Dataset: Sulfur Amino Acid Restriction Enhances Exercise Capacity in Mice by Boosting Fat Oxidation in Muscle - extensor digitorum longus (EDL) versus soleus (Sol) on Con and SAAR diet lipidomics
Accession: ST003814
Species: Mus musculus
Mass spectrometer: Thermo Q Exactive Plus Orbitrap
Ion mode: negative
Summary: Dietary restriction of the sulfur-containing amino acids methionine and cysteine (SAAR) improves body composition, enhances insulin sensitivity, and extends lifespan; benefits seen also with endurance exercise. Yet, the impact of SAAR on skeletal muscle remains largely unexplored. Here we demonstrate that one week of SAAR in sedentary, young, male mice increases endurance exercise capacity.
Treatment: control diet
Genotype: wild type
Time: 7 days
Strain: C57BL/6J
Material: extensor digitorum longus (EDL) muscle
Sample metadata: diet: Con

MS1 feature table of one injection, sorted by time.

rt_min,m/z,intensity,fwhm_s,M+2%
16.59,761.737,1.6e5,11,-
16.59,705.508,1.5e5,8,-
16.59,789.627,1.4e5,14,-
16.59,573.503,1.3e5,25,-
16.59,758.959,1.3e5,7,-
16.59,637.591,1.2e5,6,-
16.59,713.537,1.2e5,6,-
16.61,709.542,5.7e5,10,-
16.61,639.632,3.0e5,42,-
16.61,641.537,2.1e5,13,-
16.63,679.511,6.5e5,8,33
16.63,780.709,3.1e5,11,-
16.63,819.594,1.4e5,73,-
16.66,747.560,4.0e5,8,-
16.66,669.580,3.3e5,13,-
16.66,782.609,3.3e5,13,-
16.66,706.527,2.4e5,10,-
16.66,750.533,2.1e5,8,-
16.66,547.546,1.6e5,13,-
16.66,689.538,1.5e5,6,-
16.66,981.873,1.3e5,11,-
16.68,685.542,1.1e6,10,10
16.68,876.726,9.1e5,11,-
16.68,753.566,7.3e5,10,-
16.68,695.595,3.3e5,14,-
16.68,851.676,3.2e5,10,-
16.68,928.662,2.8e5,10,53
16.68,878.641,2.0e5,8,66
16.68,857.692,1.8e5,10,-
16.68,817.801,1.6e5,10,-
16.68,914.692,1.3e5,20,-
16.68,690.686,1.2e5,8,-
16.70,836.681,4.8e5,10,-
16.70,984.689,1.8e5,8,-
16.70,970.668,1.8e5,7,-
16.70,905.660,1.4e5,15,-
16.70,808.624,1.2e5,22,-
16.73,829.696,4.3e5,10,-
16.73,896.720,3.5e5,8,-
16.73,892.692,3.3e5,10,-
16.73,867.672,2.8e5,8,-
16.73,667.553,2.8e5,14,-
16.73,971.722,2.0e5,11,-
16.73,783.611,1.8e5,14,-
16.73,830.608,1.5e5,8,-
16.73,930.710,1.4e5,21,-
16.73,768.671,1.3e5,13,-
16.73,915.694,1.3e5,20,-
16.73,625.615,1.2e5,34,-
16.73,760.283,1.2e5,21,-
16.77,718.316,3.3e5,22,-
16.77,818.592,3.0e5,82,-
16.77,735.697,2.9e5,10,-
16.77,668.578,2.3e5,14,-
16.77,632.599,1.7e5,13,-
16.77,714.620,1.4e5,7,-
16.80,887.724,7.7e5,8,-
16.80,565.521,6.9e5,28,-
16.80,738.663,4.5e5,10,-
16.80,668.622,2.1e5,10,-
16.80,731.730,2.1e5,8,-
16.80,982.718,1.3e5,8,-
16.82,900.715,1.1e6,10,-
16.82,800.618,8.6e5,10,15
16.82,595.579,5.6e5,10,-
16.82,876.670,5.6e5,8,38
16.82,459.327,4.8e5,208,-
16.82,712.648,4.1e5,14,-
16.82,840.691,3.0e5,10,-
16.82,755.581,2.1e5,17,-
16.82,687.191,1.6e5,10,-
16.82,758.976,1.3e5,14,-
16.82,563.541,1.3e5,53,-
16.84,760.295,1.8e5,22,-
16.84,477.267,1.7e5,22,-
16.87,706.572,7.5e5,7,-
16.87,638.610,6.5e5,10,-
16.87,826.634,5.4e5,10,-
16.87,537.489,3.8e5,10,-
16.87,847.813,1.4e5,39,-
16.89,848.676,1.0e6,8,-
16.89,611.527,5.2e5,10,-
16.89,592.568,1.6e5,14,-
16.89,833.797,1.2e5,15,-
16.91,780.581,4.1e5,8,-
16.91,893.666,1.6e5,10,-
16.91,766.628,1.2e5,8,-
16.94,928.702,6.9e5,22,-
16.94,666.605,3.7e5,8,-
16.94,699.560,2.3e5,8,-
16.94,734.594,1.9e5,8,-
16.94,509.494,1.5e5,14,-
16.94,876.843,1.5e5,7,-
16.96,521.530,6.1e5,46,-
16.96,631.508,3.0e5,10,31
16.96,904.870,2.2e5,8,-
16.96,815.786,1.6e5,31,-
16.96,702.537,1.3e5,8,-
16.98,806.597,8.3e5,10,20
16.98,449.437,3.9e5,13,-
16.98,652.589,3.5e5,8,-
16.98,902.856,3.4e5,10,-
16.98,749.589,3.1e5,8,-
16.98,786.630,2.5e5,10,-
16.98,972.807,1.7e5,8,-
16.98,717.571,1.5e5,22,-
16.98,732.635,1.5e5,7,-
16.98,874.635,1.3e5,10,-
16.98,912.768,1.2e5,7,-
17.01,549.562,1.1e6,35,8
17.01,529.463,8.5e5,10,-
17.01,884.720,6.4e5,10,-
17.01,637.542,5.7e5,11,-
17.01,916.701,4.4e5,10,-
17.01,860.674,3.0e5,10,39
17.01,930.888,2.6e5,11,-
17.01,460.330,1.9e5,196,-
17.01,958.792,1.8e5,8,-
17.01,580.568,1.4e5,13,-
17.01,944.772,1.3e5,7,-
17.01,986.824,1.3e5,8,-
17.01,992.814,1.2e5,67,-
17.01,758.939,1.2e5,20,-
17.03,789.770,4.8e5,10,-
17.03,664.626,3.3e5,11,-
17.03,735.397,1.8e5,6,-
17.03,577.557,1.6e5,27,-
17.05,657.524,1.9e5,10,-
17.05,640.634,1.3e5,43,-
17.05,687.557,1.2e5,10,-
17.08,804.449,1.1e6,11,-
17.08,723.480,2.8e5,32,-
17.08,901.740,2.5e5,11,-
17.08,850.634,1.8e5,10,-
17.08,301.217,1.6e5,78,-
17.10,917.706,4.6e5,15,-
17.10,752.678,3.1e5,13,-
17.10,559.453,3.0e5,22,-
17.10,829.802,3.0e5,13,-
17.10,690.643,2.9e5,10,-
17.10,814.634,2.0e5,10,-
17.10,747.479,1.8e5,15,-
17.12,726.664,6.9e5,11,-
17.12,914.731,6.5e5,10,17
17.12,683.640,5.9e5,8,-
17.12,731.584,4.6e5,8,-
17.12,890.685,3.9e5,10,-
17.12,854.709,2.0e5,8,-
17.12,713.668,1.2e5,25,-
17.15,729.713,2.2e5,10,-
17.15,702.619,1.6e5,15,-
17.17,573.469,6.5e5,36,14
17.17,575.578,2.8e5,11,-
17.17,784.624,2.7e5,10,-
17.17,723.982,2.3e5,22,-
17.17,653.470,2.2e5,10,-
17.17,803.785,1.4e5,13,-
17.19,707.586,6.8e5,13,-
17.19,738.663,6.1e5,10,-
17.19,904.701,2.4e5,10,-
17.22,990.628,1.5e5,11,-
17.22,894.370,1.5e5,11,-
17.22,890.858,1.3e5,8,-
17.24,634.614,1.1e6,10,-
17.24,770.364,7.8e5,13,42
17.24,679.637,4.4e5,18,-
17.24,615.550,1.6e5,38,-
17.24,859.849,1.4e5,18,-
17.24,822.757,1.4e5,36,-
17.24,946.791,1.3e5,28,-
17.29,720.653,6.1e5,11,-
17.29,898.736,2.4e5,8,-
17.29,597.583,1.9e5,25,-
17.29,591.572,1.5e5,46,-
17.31,906.673,5.8e5,11,44
17.31,943.725,4.0e5,14,-
17.31,933.687,2.5e5,13,-
17.31,713.569,2.4e5,18,-
17.31,678.643,1.4e5,20,-
17.33,956.733,1.8e5,14,-
17.33,589.593,1.3e5,8,-
17.36,827.621,2.9e5,11,-
17.36,745.744,1.9e5,28,-
17.38,809.611,4.2e5,18,-
17.38,887.643,2.1e5,10,-
17.38,463.453,1.9e5,13,-
17.38,697.565,1.9e5,8,-
17.38,910.652,1.5e5,8,-
17.38,303.233,1.2e5,116,-
17.40,748.487,2.6e5,39,-
17.40,893.708,1.7e5,17,-
17.40,773.775,1.2e5,10,-
17.43,697.656,2.0e5,8,-
17.43,770.691,1.3e5,18,-
17.45,746.641,5.6e5,150,-
17.45,783.698,1.6e5,13,-
17.45,533.448,1.4e5,10,-
17.47,666.641,9.5e5,10,-
17.47,969.740,4.1e5,14,-
17.47,752.676,2.7e5,13,-
17.47,565.521,2.5e5,11,-
17.50,577.593,1.0e6,38,11
17.50,919.725,6.7e5,13,-
17.50,760.313,1.5e5,20,-
17.52,757.611,5.1e5,152,-
17.52,808.613,4.0e5,8,-
17.52,639.557,3.8e5,10,-
17.52,904.872,1.7e5,10,-
17.52,895.680,1.3e5,8,-
17.54,692.658,9.4e5,13,10
17.54,831.817,3.6e5,11,-
17.54,760.300,2.4e5,41,-
17.54,960.806,1.9e5,8,-
17.54,974.823,1.8e5,8,-
17.54,735.398,1.6e5,8,-
17.54,894.815,1.3e5,17,-
17.54,744.282,1.3e5,31,-
17.57,734.669,3.6e5,11,-
17.57,778.619,1.4e5,6,-
17.59,758.957,2.5e5,53,-
17.59,737.496,2.1e5,31,-
17.59,871.849,1.7e5,13,-
17.59,811.621,1.3e5,20,-
17.61,741.616,1.1e6,165,-
17.61,822.642,4.5e5,13,-
17.61,725.997,3.2e5,20,-
17.61,659.540,1.6e5,10,-
17.64,771.662,9.2e5,165,18
17.64,787.658,5.9e5,82,-
17.64,563.578,4.1e5,45,-
17.64,921.695,2.6e5,14,-
17.64,729.616,2.4e5,126,-
17.64,760.282,2.0e5,17,-
17.66,832.480,7.1e5,13,-
17.66,477.468,6.9e5,10,-
17.66,709.601,2.1e5,7,-
17.66,780.709,1.9e5,13,-
17.66,681.678,1.9e5,43,-
17.66,749.494,1.7e5,35,-
17.68,696.634,1.9e5,43,-
17.68,737.997,1.8e5,32,-
17.71,754.695,4.7e5,13,-
17.71,712.675,2.3e5,8,-
17.71,712.486,1.3e5,25,-
17.71,713.495,1.3e5,11,-
17.71,784.704,1.2e5,25,-
17.73,591.609,6.3e5,39,12
17.73,724.989,3.5e5,42,-
17.73,998.768,2.9e5,95,-
17.73,993.790,1.5e5,63,-
17.73,929.746,1.2e5,13,-
17.75,680.660,3.2e5,10,-
17.75,738.504,1.9e5,21,-
17.78,971.756,1.1e6,13,-
17.78,801.807,7.5e5,11,18
17.78,947.710,2.9e5,13,-
17.78,948.714,2.9e5,15,-
17.78,864.804,2.6e5,10,-
17.78,617.625,1.9e5,10,-
17.78,974.729,1.6e5,14,-
17.78,837.786,1.5e5,10,-
17.80,726.562,5.0e5,10,-
17.80,725.642,1.9e5,10,-
17.80,662.644,1.8e5,10,-
17.82,798.395,4.7e5,13,45
17.82,698.625,2.1e5,8,-
17.82,922.401,1.5e5,11,-
17.85,707.668,4.3e5,71,-
17.85,760.312,1.8e5,11,-
17.85,787.790,1.2e5,31,-
17.87,958.747,3.1e5,11,31
17.87,625.614,2.1e5,29,-
17.87,905.744,1.2e5,18,-
17.87,955.762,1.2e5,11,-
17.89,921.740,5.3e5,13,-
17.89,795.592,3.4e5,14,-
17.89,831.607,3.0e5,10,57
17.89,897.696,1.4e5,11,-
17.92,639.631,2.9e5,22,-
17.92,939.851,1.5e5,21,-
17.92,708.674,1.3e5,89,-
17.94,699.604,9.1e5,141,-
17.94,798.721,1.8e5,11,-
17.96,811.736,1.2e5,34,-
17.99,779.595,4.6e5,43,-
17.99,923.711,3.4e5,11,51
17.99,725.690,2.7e5,6,-
17.99,683.596,2.6e5,98,-
17.99,768.711,2.3e5,11,-
17.99,491.484,2.1e5,11,-
18.01,694.673,9.8e5,10,-
18.01,873.865,2.4e5,11,-
18.01,657.597,2.3e5,22,32
18.01,633.620,1.2e5,35,-
18.03,681.642,1.3e5,21,-
18.06,976.742,1.9e5,13,-
18.06,792.631,1.7e5,10,-
18.06,913.896,1.6e5,11,-
18.06,750.564,1.5e5,184,-
18.08,619.641,9.2e5,38,11
18.08,949.726,3.9e5,11,52
18.08,931.761,1.6e5,18,-
18.10,758.971,2.0e5,13,-
18.10,476.339,1.2e5,168,-
18.13,742.666,1.4e5,55,-
18.15,788.661,3.0e5,82,-
18.15,923.753,1.3e5,24,-
18.17,981.860,3.1e5,13,-
18.17,605.625,3.0e5,48,-
18.17,907.761,1.6e5,15,-
18.17,808.742,1.5e5,14,-
18.17,757.647,1.4e5,78,-
18.17,957.777,1.3e5,14,-
18.20,860.513,4.7e5,11,-
18.22,738.699,7.9e5,10,-
18.22,782.725,3.9e5,13,-
18.22,737.996,1.3e5,32,-
18.24,505.499,5.2e5,10,-
18.24,965.760,4.7e5,102,30
18.24,843.855,4.4e5,11,-
18.24,723.480,3.0e5,15,-
18.24,995.788,2.3e5,101,-
18.24,950.773,2.2e5,18,-
18.24,747.479,2.1e5,14,-
18.24,880.835,1.4e5,7,-
18.24,933.775,1.4e5,21,-
18.24,713.495,1.3e5,20,-
18.24,714.655,1.3e5,7,-
18.24,712.486,1.3e5,15,-
18.24,711.479,1.3e5,10,-
18.24,323.190,1.2e5,155,-
18.27,839.620,1.3e6,172,24
18.27,697.534,5.1e5,8,-
18.27,997.764,4.9e5,99,-
18.27,724.487,4.8e5,14,-
18.27,906.852,2.6e5,13,-
18.27,682.638,1.8e5,31,-
18.27,981.771,1.7e5,66,-
18.27,655.617,1.5e5,21,-
18.27,879.832,1.4e5,13,-
18.27,250.054,1.2e5,138,-
18.29,823.624,4.6e5,110,-
18.29,748.487,3.5e5,17,-
18.29,279.164,2.8e5,149,-
18.29,750.700,1.9e5,8,-
18.29,760.308,1.7e5,11,-
18.29,977.796,1.5e5,46,-
18.29,337.206,1.5e5,145,-
18.29,659.672,1.5e5,31,-
18.31,739.004,1.6e5,18,-
18.31,751.692,1.3e5,137,-
18.31,749.997,1.3e5,18,-
18.34,826.426,5.0e5,13,44
18.34,625.450,3.5e5,18,-
18.34,950.434,1.9e5,8,-
18.34,991.813,1.4e5,106,-
18.38,976.789,1.6e5,17,-
18.43,915.912,2.1e5,13,-
18.45,796.740,2.4e5,13,-
18.45,667.662,2.1e5,28,-
18.45,752.718,2.0e5,10,-
18.45,758.940,1.3e5,11,-
18.47,834.758,1.3e5,8,-
18.47,699.645,1.2e5,20,-
18.50,590.286,2.3e5,10,-
18.50,989.922,1.4e5,8,-
18.54,681.678,2.8e5,27,-
18.54,860.772,1.9e5,10,-
18.57,764.714,2.2e5,10,-
18.59,797.633,1.5e5,10,-
18.59,934.786,1.5e5,7,-
18.61,639.465,8.5e5,14,-
18.61,661.687,6.3e5,36,14
18.61,633.656,5.0e5,39,-
18.61,809.646,2.0e5,7,-
18.61,880.799,1.7e5,13,-
18.64,829.591,1.8e5,8,-
18.64,863.693,1.4e5,8,-
18.66,885.901,3.8e5,11,29
18.66,810.757,3.0e5,11,-
18.66,888.543,2.8e5,11,-
18.68,766.730,3.9e5,10,-
18.68,369.128,1.4e5,61,-
18.71,647.672,3.3e5,26,-
18.71,737.705,1.2e5,38,-
18.75,507.515,9.6e5,17,8
18.75,725.564,5.7e5,10,15
18.75,533.530,1.8e5,11,-
18.75,778.731,1.3e5,7,-
18.78,819.650,1.6e5,147,-
18.80,675.704,4.2e5,42,-
18.80,957.959,1.7e5,15,-
18.80,686.570,1.6e5,96,-
18.82,881.475,9.3e5,13,16
18.82,854.457,3.5e5,14,42
18.82,709.709,2.0e5,32,-
18.82,978.465,1.6e5,6,-
18.85,739.520,2.1e5,8,-
18.87,862.788,1.0e6,8,20
18.87,723.724,2.5e5,33,-
